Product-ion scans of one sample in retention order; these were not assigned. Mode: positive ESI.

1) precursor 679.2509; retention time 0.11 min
1) (391.085, 0.022)
2) (367.142, 0.032)
3) (366.138, 0.218)
4) (365.136, 1.000)
5) (338.107, 0.089)
6) (337.104, 0.575)

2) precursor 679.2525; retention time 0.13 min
1) (366.140, 0.243)
2) (365.136, 1.000)
3) (338.108, 0.110)
4) (337.104, 0.555)

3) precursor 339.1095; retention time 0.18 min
1) (337.210, 0.039)
2) (337.104, 1.000)
3) (163.076, 0.235)
4) (149.061, 0.060)
5) (105.034, 0.343)

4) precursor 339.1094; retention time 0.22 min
1) (339.113, 0.078)
2) (337.205, 0.049)
3) (337.172, 0.041)
4) (337.104, 1.000)
5) (275.864, 0.051)
6) (246.884, 0.043)
7) (234.959, 0.099)
8) (232.911, 0.048)
9) (230.918, 0.048)
10) (220.984, 0.115)
11) (219.985, 0.108)
12) (218.983, 0.298)
13) (216.953, 0.039)
14) (200.978, 0.057)
15) (191.993, 0.045)
16) (190.991, 0.092)
17) (188.961, 0.037)
18) (182.965, 0.038)
19) (175.118, 0.041)
20) (163.077, 0.064)
21) (149.059, 0.057)
22) (136.955, 0.074)
23) (135.959, 0.043)
24) (117.947, 0.045)
25) (105.034, 0.104)
26) (84.960, 0.097)

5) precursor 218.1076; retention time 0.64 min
1) (218.107, 1.000)
2) (215.023, 0.779)
3) (197.011, 0.303)
4) (160.989, 0.239)
5) (144.030, 0.269)
6) (131.000, 0.230)
7) (124.077, 0.318)
8) (105.036, 0.687)
9) (97.066, 0.301)
10) (95.050, 0.250)
11) (90.054, 0.181)

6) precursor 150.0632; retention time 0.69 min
1) (106.038, 0.092)
2) (105.036, 1.000)
3) (96.054, 0.026)
4) (95.050, 0.327)
5) (77.041, 0.229)

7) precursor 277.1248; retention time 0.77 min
1) (277.127, 0.305)
2) (275.107, 0.056)
3) (260.118, 0.154)
4) (259.115, 1.000)
5) (215.021, 0.058)
6) (205.037, 0.107)
7) (197.015, 0.061)
8) (187.029, 0.109)
9) (136.074, 0.090)
10) (134.061, 0.054)
11) (105.036, 0.114)
12) (72.084, 0.057)

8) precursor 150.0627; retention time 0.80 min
1) (106.039, 0.055)
2) (105.035, 1.000)
3) (96.053, 0.042)
4) (95.050, 0.268)
5) (91.058, 0.027)
6) (77.041, 0.263)

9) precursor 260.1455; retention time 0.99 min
1) (235.083, 0.067)
2) (218.079, 0.049)
3) (217.075, 0.465)
4) (199.063, 0.224)
5) (191.058, 0.047)
6) (181.053, 0.046)
7) (180.090, 0.513)
8) (177.042, 0.024)
9) (173.050, 0.033)
10) (171.086, 1.000)
11) (162.080, 0.098)
12) (159.033, 0.026)
13) (153.068, 0.028)
14) (151.068, 0.055)
15) (145.018, 0.036)
16) (144.063, 0.120)
17) (143.106, 0.048)
18) (141.021, 0.022)
19) (135.057, 0.029)
20) (129.021, 0.024)
21) (127.052, 0.106)
22) (127.005, 0.021)
23) (125.096, 0.103)
24) (118.047, 0.220)
25) (109.042, 0.033)
26) (107.086, 0.045)

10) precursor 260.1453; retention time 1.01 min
1) (235.084, 0.064)
2) (218.078, 0.036)
3) (217.074, 0.514)
4) (199.065, 0.206)
5) (191.056, 0.045)
6) (181.052, 0.065)
7) (180.090, 0.476)
8) (173.047, 0.033)
9) (172.086, 0.033)
10) (171.086, 1.000)
11) (163.025, 0.035)
12) (162.080, 0.102)
13) (159.033, 0.040)
14) (153.067, 0.043)
15) (151.071, 0.061)
16) (147.033, 0.056)
17) (145.016, 0.038)
18) (144.062, 0.140)
19) (143.106, 0.045)
20) (142.064, 0.033)
21) (141.022, 0.030)
22) (127.052, 0.159)
23) (127.004, 0.026)
24) (125.096, 0.122)
25) (118.047, 0.278)
26) (109.040, 0.029)
27) (107.085, 0.039)
28) (91.057, 0.025)

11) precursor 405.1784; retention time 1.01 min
1) (359.177, 0.026)
2) (345.119, 0.023)
3) (343.135, 0.064)
4) (341.162, 0.050)
5) (286.096, 0.023)
6) (264.080, 0.032)
7) (263.079, 0.427)
8) (261.093, 0.023)
9) (248.049, 0.025)
10) (247.114, 0.027)
11) (246.075, 0.098)
12) (245.069, 0.730)
13) (243.078, 0.030)
14) (236.087, 0.027)
15) (235.084, 0.381)
16) (227.060, 0.090)
17) (219.074, 0.030)
18) (218.077, 0.105)
19) (217.074, 1.000)
20) (200.065, 0.022)
21) (199.064, 0.464)
22) (191.058, 0.024)
23) (183.106, 0.026)
24) (181.052, 0.103)
25) (163.076, 0.064)
26) (143.106, 0.043)
27) (125.098, 0.039)

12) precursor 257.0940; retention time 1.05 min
1) (239.147, 0.156)
2) (217.073, 0.202)
3) (215.022, 0.388)
4) (207.055, 0.061)
5) (197.014, 0.189)
6) (180.093, 0.081)
7) (179.003, 0.133)
8) (171.085, 0.246)
9) (151.094, 0.073)
10) (134.092, 0.087)
11) (133.085, 0.273)
12) (123.042, 0.073)
13) (118.045, 0.094)
14) (105.035, 0.355)
15) (95.051, 0.130)
16) (89.060, 1.000)

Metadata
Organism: Homo sapiens
Acquired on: maXis
Preparation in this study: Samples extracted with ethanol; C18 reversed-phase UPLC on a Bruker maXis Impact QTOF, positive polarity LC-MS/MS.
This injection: material: feces; method: C18 RP-UPLC maXis Impact positive mode; clinical group: healthy late preterm infant
